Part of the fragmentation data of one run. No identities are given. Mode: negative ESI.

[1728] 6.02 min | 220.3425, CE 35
59.911 [0.213] | 67.088 [0.206] | 71.090 [0.234] | 83.971 [0.229] | 101.064 [0.214] | 162.078 [0.210] | 205.123 [1.000]

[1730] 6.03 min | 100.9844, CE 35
57.033 [1.000] | 73.028 [0.087] | 76.072 [0.031] | 83.013 [0.086]

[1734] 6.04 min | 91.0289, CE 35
50.002 [0.296] | 59.013 [0.089] | 59.966 [0.079] | 62.035 [0.028] | 64.018 [0.044] | 65.013 [0.035] | 74.990 [0.575] | 75.961 [0.097] | 80.868 [0.026] | 83.977 [0.023] | 91.029 [1.000]

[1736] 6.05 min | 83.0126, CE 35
55.018 [0.462] | 71.013 [0.050] | 83.013 [1.000]

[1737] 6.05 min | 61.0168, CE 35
60.992 [1.000]

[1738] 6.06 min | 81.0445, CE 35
64.018 [0.045] | 65.013 [0.201] | 81.045 [1.000]

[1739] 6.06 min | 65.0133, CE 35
50.069 [0.008] | 58.955 [0.009] | 65.013 [1.000]

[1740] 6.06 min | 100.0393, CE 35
55.018 [0.030] | 57.033 [1.000] | 73.028 [0.140] | 83.013 [0.155]

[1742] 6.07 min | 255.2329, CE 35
255.233 [1.000]

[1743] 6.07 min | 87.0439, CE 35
52.434 [0.018] | 58.433 [0.020] | 58.626 [0.018] | 66.118 [0.024] | 69.054 [0.018] | 69.634 [0.018] | 72.777 [0.026] | 76.613 [0.022] | 87.044 [1.000]

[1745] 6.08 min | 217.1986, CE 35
72.938 [0.925] | 77.046 [0.790] | 100.121 [0.863] | 188.180 [0.850] | 210.936 [1.000]

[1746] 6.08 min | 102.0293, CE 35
57.033 [0.128] | 58.037 [0.509] | 60.887 [0.017] | 60.914 [0.017] | 62.070 [0.017] | 71.902 [0.019] | 72.942 [0.017] | 73.028 [0.024] | 74.032 [0.055] | 84.016 [0.081] | 84.018 [0.020] | 102.027 [1.000]

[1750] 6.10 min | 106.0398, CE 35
59.995 [0.011] | 64.018 [0.108] | 65.013 [0.161] | 106.040 [1.000]

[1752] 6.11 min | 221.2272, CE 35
65.013 [0.364] | 71.049 [0.480] | 81.959 [0.359] | 121.028 [0.561] | 134.036 [0.440] | 164.084 [1.000] | 207.139 [0.738]

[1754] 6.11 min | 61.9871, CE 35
61.987 [1.000] | 61.995 [0.362]

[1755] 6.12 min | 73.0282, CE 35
73.028 [1.000]

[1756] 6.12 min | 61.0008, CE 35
60.992 [1.000]

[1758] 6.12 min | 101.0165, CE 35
55.018 [0.045] | 57.033 [1.000] | 73.028 [0.109] | 83.013 [0.090]

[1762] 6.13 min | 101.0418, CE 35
55.018 [0.034] | 57.033 [1.000] | 73.028 [0.098] | 83.013 [0.110]

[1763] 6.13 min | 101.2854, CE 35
57.033 [1.000] | 73.028 [0.125] | 75.001 [0.039] | 83.013 [0.077]

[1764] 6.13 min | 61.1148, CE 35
60.992 [1.000]

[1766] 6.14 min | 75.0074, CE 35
51.975 [0.041] | 52.425 [0.040] | 57.401 [0.052] | 59.966 [0.260] | 69.877 [0.048] | 73.183 [0.059] | 75.008 [1.000]

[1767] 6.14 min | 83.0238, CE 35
55.018 [0.560] | 71.013 [0.094] | 83.024 [1.000]

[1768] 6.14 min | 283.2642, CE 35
283.264 [1.000]

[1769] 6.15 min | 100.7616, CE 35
57.033 [1.000] | 73.028 [0.081] | 83.013 [0.142]

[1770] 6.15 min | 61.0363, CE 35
60.992 [1.000]

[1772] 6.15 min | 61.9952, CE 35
60.992 [0.006] | 61.987 [1.000] | 61.995 [0.379]

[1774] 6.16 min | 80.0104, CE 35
61.969 [1.000] | 63.961 [0.666] | 73.075 [0.622] | 76.004 [0.723]

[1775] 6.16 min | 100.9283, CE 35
55.018 [0.026] | 57.033 [1.000] | 73.028 [0.110] | 83.013 [0.116]

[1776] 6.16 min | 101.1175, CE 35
57.033 [1.000] | 73.028 [0.121] | 83.013 [0.082] | 87.100 [0.042]

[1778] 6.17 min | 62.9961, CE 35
62.996 [1.000]

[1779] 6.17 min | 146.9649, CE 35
61.987 [1.000] | 65.013 [0.023] | 107.845 [0.022] | 119.024 [0.045]

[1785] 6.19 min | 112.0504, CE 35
51.019 [0.007] | 68.995 [0.078] | 81.942 [0.007] | 83.024 [0.008] | 110.035 [0.010] | 112.051 [1.000]

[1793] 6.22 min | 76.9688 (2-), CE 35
59.966 [0.025] | 59.984 [0.020] | 76.969 [0.821] | 94.979 [1.000]

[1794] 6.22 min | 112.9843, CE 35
68.995 [1.000] | 112.984 [0.045]

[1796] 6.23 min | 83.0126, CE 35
55.018 [0.366] | 71.013 [0.051] | 83.013 [1.000]

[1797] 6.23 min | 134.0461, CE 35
65.013 [0.016] | 92.024 [0.037] | 107.035 [0.219] | 134.046 [1.000]

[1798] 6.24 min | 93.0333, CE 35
65.013 [0.027] | 65.038 [0.016] | 65.997 [0.015] | 73.010 [0.039] | 74.989 [0.014] | 76.975 [0.006] | 93.033 [1.000]

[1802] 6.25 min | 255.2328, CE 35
255.233 [1.000]

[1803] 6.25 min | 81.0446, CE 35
64.018 [0.058] | 65.013 [0.180] | 81.045 [1.000]

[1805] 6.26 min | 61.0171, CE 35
60.992 [1.000]

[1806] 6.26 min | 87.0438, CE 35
55.231 [0.023] | 55.806 [0.021] | 59.753 [0.021] | 59.785 [0.021] | 62.168 [0.021] | 64.466 [0.019] | 64.730 [0.024] | 78.741 [0.019] | 83.921 [0.018] | 87.044 [1.000]

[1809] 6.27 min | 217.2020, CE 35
63.020 [0.840] | 69.904 [1.000] | 162.848 [0.930]

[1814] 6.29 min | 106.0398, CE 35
59.995 [0.028] | 64.018 [0.093] | 65.013 [0.127] | 79.029 [0.010] | 106.040 [1.000]

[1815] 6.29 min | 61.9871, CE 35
60.992 [0.006] | 61.987 [1.000] | 61.995 [0.364]

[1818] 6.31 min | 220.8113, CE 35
52.990 [0.479] | 61.937 [0.614] | 71.049 [0.609] | 73.967 [0.550] | 134.866 [0.571] | 145.076 [0.533] | 164.084 [0.598] | 177.091 [0.530] | 207.139 [1.000]

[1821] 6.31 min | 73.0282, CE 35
73.028 [1.000]

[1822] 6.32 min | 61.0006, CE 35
60.992 [1.000]

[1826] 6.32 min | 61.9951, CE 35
60.992 [0.005] | 61.987 [1.000] | 61.995 [0.363]

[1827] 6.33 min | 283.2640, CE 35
221.230 [0.006] | 283.264 [1.000]

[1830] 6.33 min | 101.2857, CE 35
55.018 [0.039] | 57.033 [1.000] | 73.028 [0.093] | 83.013 [0.117]

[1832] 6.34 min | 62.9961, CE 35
60.992 [0.005] | 62.996 [1.000]

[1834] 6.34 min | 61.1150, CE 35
60.992 [1.000]

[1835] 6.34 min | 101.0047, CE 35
57.033 [1.000] | 73.028 [0.119] | 83.013 [0.076] | 96.083 [0.034]

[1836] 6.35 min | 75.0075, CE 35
50.280 [0.043] | 52.384 [0.041] | 54.696 [0.041] | 57.885 [0.037] | 59.966 [0.243] | 61.634 [0.034] | 62.155 [0.036] | 63.288 [0.042] | 73.332 [0.042] | 75.008 [1.000]

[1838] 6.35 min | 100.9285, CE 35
57.033 [1.000] | 73.028 [0.065] | 81.090 [0.030] | 83.013 [0.075]

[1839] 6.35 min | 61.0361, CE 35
60.992 [1.000]

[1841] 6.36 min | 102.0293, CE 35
57.033 [0.179] | 58.037 [0.604] | 74.032 [0.041] | 84.016 [0.051] | 84.886 [0.022] | 87.105 [0.019] | 95.980 [0.026] | 97.989 [0.020] | 102.027 [1.000]

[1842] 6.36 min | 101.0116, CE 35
55.018 [0.026] | 57.033 [1.000] | 73.028 [0.100] | 83.013 [0.102]

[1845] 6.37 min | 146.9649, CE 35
61.987 [1.000] | 105.045 [0.026] | 119.024 [0.062]

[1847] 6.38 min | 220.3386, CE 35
64.063 [0.335] | 86.870 [0.344] | 87.066 [0.344] | 95.975 [0.546] | 100.988 [0.350] | 121.028 [0.338] | 128.939 [0.297] | 164.082 [0.373] | 202.841 [0.313] | 205.123 [1.000]

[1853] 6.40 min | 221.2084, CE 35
121.028 [0.587] | 121.146 [0.458] | 127.075 [0.476] | 134.036 [0.660] | 141.003 [0.739] | 154.947 [0.446] | 164.083 [0.683] | 185.791 [0.421] | 190.113 [0.441] | 207.139 [1.000]

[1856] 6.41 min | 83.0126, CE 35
55.018 [0.414] | 71.013 [0.041] | 83.013 [1.000]

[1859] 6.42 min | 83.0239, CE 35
55.018 [0.401] | 71.013 [0.071] | 83.024 [1.000]

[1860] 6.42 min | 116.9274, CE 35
71.049 [0.118] | 73.028 [0.325] | 90.009 [0.009] | 99.008 [0.035] | 99.044 [0.013] | 99.925 [0.200] | 115.039 [0.014] | 116.927 [1.000]

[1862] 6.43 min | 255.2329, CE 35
255.233 [1.000]

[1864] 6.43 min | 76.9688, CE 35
59.966 [0.028] | 59.984 [0.019] | 76.969 [1.000]

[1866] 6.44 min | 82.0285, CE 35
52.989 [0.036] | 55.018 [0.063] | 61.895 [0.046] | 64.018 [0.062] | 65.997 [0.117] | 66.009 [0.114] | 80.033 [0.037] | 82.029 [1.000]

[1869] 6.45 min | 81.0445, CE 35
64.018 [0.055] | 65.013 [0.195] | 81.045 [1.000]

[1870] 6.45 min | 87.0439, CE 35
75.918 [0.020] | 75.960 [0.020] | 87.044 [1.000]

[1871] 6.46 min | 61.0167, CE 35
60.992 [1.000]

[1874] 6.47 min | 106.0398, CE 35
59.995 [0.028] | 64.018 [0.102] | 65.013 [0.132] | 79.029 [0.007] | 106.040 [1.000]

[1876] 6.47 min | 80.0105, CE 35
50.927 [0.488] | 56.075 [0.503] | 61.969 [1.000] | 63.961 [0.835]

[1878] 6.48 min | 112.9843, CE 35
62.038 [0.029] | 68.995 [1.000] | 112.985 [0.049]

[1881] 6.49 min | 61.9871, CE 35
61.987 [1.000] | 61.995 [0.331]

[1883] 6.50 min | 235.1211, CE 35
73.028 [0.010] | 149.097 [0.008] | 177.091 [0.329] | 190.099 [0.022] | 203.071 [0.012] | 207.138 [0.043] | 216.103 [0.015] | 217.087 [0.041] | 217.110 [0.047] | 218.094 [0.137] | 219.991 [0.020] | 220.098 [0.062] | 220.147 [0.018] | 235.121 [1.000]

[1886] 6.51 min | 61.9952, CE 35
61.987 [1.000] | 61.995 [0.357]

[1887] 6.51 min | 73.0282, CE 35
73.028 [1.000]

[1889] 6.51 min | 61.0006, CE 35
60.992 [1.000]

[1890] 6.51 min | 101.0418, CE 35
55.018 [0.027] | 57.033 [1.000] | 73.028 [0.115] | 83.013 [0.108]

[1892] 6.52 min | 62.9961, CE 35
62.996 [1.000]

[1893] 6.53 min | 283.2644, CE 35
283.264 [1.000]

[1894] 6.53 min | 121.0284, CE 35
53.910 [0.104] | 65.997 [0.399] | 79.956 [0.110] | 93.033 [0.511] | 93.930 [0.095] | 94.992 [0.126] | 102.107 [0.100] | 106.008 [0.089] | 121.028 [1.000]

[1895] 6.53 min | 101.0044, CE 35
57.033 [1.000] | 73.028 [0.066] | 75.996 [0.028] | 83.013 [0.104]

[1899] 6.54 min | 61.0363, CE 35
60.992 [1.000]

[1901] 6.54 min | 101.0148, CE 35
50.949 [0.030] | 57.033 [1.000] | 59.957 [0.032] | 73.028 [0.042] | 73.048 [0.031] | 83.013 [0.081]

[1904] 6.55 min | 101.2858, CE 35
57.033 [1.000] | 65.036 [0.035] | 73.028 [0.078] | 83.013 [0.149]

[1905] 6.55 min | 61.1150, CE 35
60.992 [1.000]

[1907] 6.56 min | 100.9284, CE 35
57.033 [1.000] | 73.028 [0.080] | 83.013 [0.091]

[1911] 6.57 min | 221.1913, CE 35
66.944 [0.485] | 72.916 [0.419] | 127.075 [0.582] | 164.084 [0.547] | 167.928 [0.458] | 207.139 [1.000]

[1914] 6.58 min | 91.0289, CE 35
50.002 [0.174] | 56.906 [0.025] | 59.013 [0.058] | 59.966 [0.093] | 64.018 [0.061] | 65.013 [0.023] | 74.990 [0.648] | 75.961 [0.079] | 77.068 [0.022] | 79.098 [0.021] | 91.029 [1.000]

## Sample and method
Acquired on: Q Exactive
Run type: standard
Method: HILIC negative mode DDA
Material: standard mix of compounds in water
This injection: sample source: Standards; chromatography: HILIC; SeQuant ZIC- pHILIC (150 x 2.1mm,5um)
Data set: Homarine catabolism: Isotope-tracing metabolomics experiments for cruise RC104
